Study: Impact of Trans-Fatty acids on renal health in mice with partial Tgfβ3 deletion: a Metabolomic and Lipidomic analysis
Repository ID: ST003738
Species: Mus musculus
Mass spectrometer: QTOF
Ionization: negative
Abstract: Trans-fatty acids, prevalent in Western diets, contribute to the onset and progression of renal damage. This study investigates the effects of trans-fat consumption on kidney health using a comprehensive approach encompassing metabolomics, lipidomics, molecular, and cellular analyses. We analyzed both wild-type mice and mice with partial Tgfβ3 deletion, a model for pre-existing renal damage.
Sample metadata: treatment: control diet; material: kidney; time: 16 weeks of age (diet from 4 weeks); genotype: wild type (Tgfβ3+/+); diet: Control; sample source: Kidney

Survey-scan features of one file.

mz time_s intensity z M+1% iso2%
205.986 1817 1.0e3 - - -
225.915 1818 1.4e3 - - -
225.897 1820 1.3e3 - - -
297.827 1820 1.2e3 - - -
371.003 1820 1.0e3 - - -
121.029 1821 1.1e3 - - -
195.948 1821 1.1e3 - - -
676.966 1821 1.1e3 - - -
229.918 1821 1.0e3 - - -
328.981 1822 1.7e3 - - -
128.932 1822 1.1e3 - - -
413.000 1824 1.3e3 - - -
173.909 1824 1.3e3 - - -
372.899 1824 1.2e3 - - -
219.872 1826 1.0e3 - - -
250.982 1828 1.5e3 - - -
70.999 1829 1.4e3 - - -
562.970 1829 1.1e3 - - -
470.840 1829 1.1e3 - - -
166.866 1830 1.3e3 - - -
792.951 1830 1.1e3 - - -
339.988 1832 2.3e3 - - -
180.914 1832 1.8e3 - - -
128.932 1832 1.4e3 - - -
377.947 1832 1.1e3 - - -
480.814 1833 1.3e3 - - -
56.964 1833 1.2e3 - - -
452.850 1833 1.0e3 - - -
449.970 1834 1.6e3 - - -
243.890 1834 1.1e3 - - -
304.983 1834 1.0e3 - - -
806.066 1836 1.6e3 - - -
954.103 1836 1.2e3 - - -
208.983 1837 1.1e3 - - -
254.987 1838 1.2e3 - - -
888.938 1839 1.6e3 - - -
656.031 1839 1.5e3 - - -
392.883 1839 1.2e3 - - -
117.936 1840 1.4e3 - - -
352.925 1840 1.1e3 - - -
